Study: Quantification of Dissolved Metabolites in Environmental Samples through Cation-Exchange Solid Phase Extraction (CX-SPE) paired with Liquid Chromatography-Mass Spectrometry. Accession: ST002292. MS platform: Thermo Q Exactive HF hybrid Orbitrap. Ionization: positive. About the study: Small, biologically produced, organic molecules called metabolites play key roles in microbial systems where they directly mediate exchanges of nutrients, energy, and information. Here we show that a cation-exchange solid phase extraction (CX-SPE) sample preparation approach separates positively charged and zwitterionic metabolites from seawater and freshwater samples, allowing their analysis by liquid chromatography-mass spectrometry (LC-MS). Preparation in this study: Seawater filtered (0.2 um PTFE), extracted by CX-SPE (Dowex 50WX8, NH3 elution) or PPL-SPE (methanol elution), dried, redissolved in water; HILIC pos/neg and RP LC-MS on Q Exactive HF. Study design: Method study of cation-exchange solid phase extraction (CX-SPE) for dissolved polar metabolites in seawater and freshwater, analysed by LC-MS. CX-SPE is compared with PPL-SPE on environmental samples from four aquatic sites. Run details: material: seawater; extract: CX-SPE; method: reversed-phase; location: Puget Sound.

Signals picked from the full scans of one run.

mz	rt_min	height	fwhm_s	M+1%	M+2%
269.154	8.78	5.0e5	3	19	-
274.274	8.81	8.9e5	8	17	-
314.185	8.95	8.8e5	3	21	4
265.123	8.98	9.6e5	3	19	-
237.128	8.99	1.6e6	3	16	-
283.133	8.99	7.4e5	3	20	-
228.105	8.99	3.1e6	3	11	4
195.070	8.99	4.7e5	3	14	-
123.041	9.02	1.1e6	5	2	-
102.533	9.02	5.3e5	386	-	-
274.274	9.03	1.0e7	4	18	1
230.248	9.05	8.4e5	4	15	-
382.057	9.10	2.0e6	4	19	8
123.041	9.10	1.0e6	3	-	-
102.536	9.13	2.9e6	412	-	-
104.031	9.14	8.7e5	394	-	-
290.269	9.22	1.1e6	4	16	-
167.013	9.24	1.1e7	404	-	-
123.041	9.28	1.1e6	56	-	-
272.259	9.32	5.5e5	4	17	-
241.174	9.37	9.8e5	9	-	-
283.133	9.40	1.1e6	3	17	-
265.123	9.40	7.4e5	3	21	-
382.057	9.41	5.0e5	5	22	11
164.067	9.55	9.7e5	382	-	-
460.270	9.56	4.1e6	3	27	4
432.239	9.56	3.1e6	3	27	4
415.212	9.56	3.0e6	3	26	4
437.194	9.56	5.5e5	3	28	-
337.105	9.72	4.8e5	3	19	-
149.060	9.72	5.8e5	3	10	-
352.306	9.75	8.5e5	3	17	-
317.212	9.76	1.6e6	3	23	-
140.021	9.76	5.4e5	377	-	-
396.333	9.77	9.1e5	3	21	-
168.016	9.87	6.0e5	393	-	-
317.212	9.95	1.0e6	6	20	-
238.615	10.00	9.6e5	3	28	-
315.196	10.00	4.6e6	3	22	2
302.306	10.12	1.3e6	3	21	-
123.041	10.13	9.9e5	4	-	-
102.034	10.14	3.1e7	415	-	-
277.180	10.21	6.5e5	3	19	-
139.018	10.23	1.3e7	390	-	-
297.058	10.28	2.1e6	4	11	18
116.053	10.28	1.3e6	4	5	5
235.170	10.46	7.6e5	3	18	-
302.154	10.51	6.0e5	3	21	-
468.390	10.53	5.8e5	3	26	-
424.364	10.54	6.1e5	3	21	-
432.260	10.55	9.2e5	3	23	4
277.217	10.55	6.5e5	4	23	-
405.054	10.57	9.6e5	10	24	41
94.046	10.60	1.0e6	416	-	-
163.075	10.64	7.3e5	7	10	-
365.136	10.64	5.9e5	7	-	-
279.159	10.64	5.2e5	6	-	-
405.054	10.75	8.6e5	5	27	37
302.154	10.75	1.7e6	3	21	2
295.227	10.80	7.8e5	6	19	-
482.406	10.91	6.6e5	3	26	4
313.144	10.92	3.2e6	3	19	2
438.380	10.92	9.3e5	3	25	-
335.126	10.92	7.8e5	3	20	-
91.055	10.92	6.2e5	3	8	-
149.023	10.92	2.0e6	4	7	-
358.202	10.92	1.4e6	3	22	-
394.353	10.94	7.7e5	4	25	-
252.139	11.02	1.1e6	3	30	-
306.291	11.17	8.0e5	10	-	-
390.285	11.31	6.4e5	6	19	-
306.291	11.32	1.6e6	4	20	-
180.045	11.81	2.9e6	394	-	-
196.017	11.81	5.2e5	382	-	-
110.020	11.85	4.8e6	407	-	-
420.332	11.87	1.2e6	3	26	3
425.288	11.87	9.5e5	3	20	3
111.021	11.89	5.3e5	9	-	-
208.040	12.01	3.8e6	422	-	-
124.544	12.05	5.4e5	410	-	-
198.011	12.06	8.3e5	462	8	-
406.217	12.06	4.7e5	5	36	5
122.547	12.06	2.0e7	438	-	-
260.675	12.10	5.0e5	3	27	-
111.021	12.15	5.0e5	14	-	-
123.049	12.16	2.3e6	431	-	-
382.311	12.25	3.1e6	3	27	3
406.217	12.25	2.1e6	3	31	5
451.275	12.25	5.4e5	3	34	-
284.295	12.30	2.2e6	3	18	2
310.311	12.36	4.6e5	4	23	-
111.021	12.47	4.7e5	4	-	-
310.311	12.51	3.3e6	6	21	2
111.021	12.61	5.1e5	7	-	-
111.021	12.69	5.4e5	8	-	-
228.196	12.69	7.7e5	4	15	-
338.342	12.72	9.2e5	18	22	-
336.326	12.74	5.7e5	3	23	-
312.326	12.91	1.2e6	5	20	-
338.342	12.93	2.4e6	4	22	2
338.342	13.06	5.2e7	3	24	3
250.188	13.06	1.7e6	3	28	-
675.677	13.06	9.8e5	2	49	12
229.675	13.06	6.0e5	3	23	-
391.285	13.07	6.4e5	3	28	-
364.358	13.15	1.4e6	4	25	3
366.373	13.44	9.9e5	3	24	3
92.037	13.45	8.7e5	395	-	-
340.358	13.47	6.6e5	3	22	-
111.021	13.53	6.2e5	27	-	-
366.374	13.55	8.7e5	3	26	3
111.021	13.68	6.7e5	2	-	-
111.021	13.81	6.9e5	13	-	-
531.409	13.85	8.8e5	3	30	6
536.166	14.24	7.9e5	3	41	25
382.441	14.30	8.5e5	11	27	-
111.021	14.36	6.8e5	107	-	-
537.536	14.39	1.5e6	4	38	7
131.534	14.57	5.3e5	210	-	-
532.440	14.59	6.7e6	3	33	5
537.396	14.59	3.8e6	3	32	5
515.414	14.59	3.7e6	3	32	5
560.472	14.59	1.7e6	3	33	7
614.518	14.59	5.7e5	3	41	7
512.505	14.65	1.1e6	5	36	7
610.185	14.71	6.4e5	3	51	30
565.568	14.75	1.2e6	4	39	7
663.455	14.85	2.0e6	3	46	11
680.481	14.85	1.6e6	3	46	11
708.513	14.85	8.1e5	3	53	13
540.536	15.24	9.4e5	6	35	7
647.460	15.28	4.9e5	3	44	11
100.113	15.57	4.9e6	471	-	-
107.050	15.72	4.8e5	489	-	-
171.149	17.60	1.4e6	372	9	-
94.066	17.83	4.9e5	216	-	-
282.131	17.95	6.3e5	142	13	-
225.196	17.96	2.9e6	208	14	-
144.982	17.96	5.4e5	266	-	-
114.092	17.97	1.1e6	1	-	-
178.991	17.97	9.5e5	1	-	-
111.092	17.97	2.9e7	1	-	-
151.098	17.97	5.0e6	2	-	-
138.103	17.97	2.7e6	1	-	-
150.103	17.97	2.7e6	2	-	-
165.114	17.97	2.5e6	1	-	-
152.118	17.97	1.5e6	1	-	-
180.150	17.97	1.1e6	1	-	-
123.092	17.97	5.5e5	1	-	-
169.108	17.97	5.4e5	1	-	-
137.107	17.97	4.8e5	1	-	-
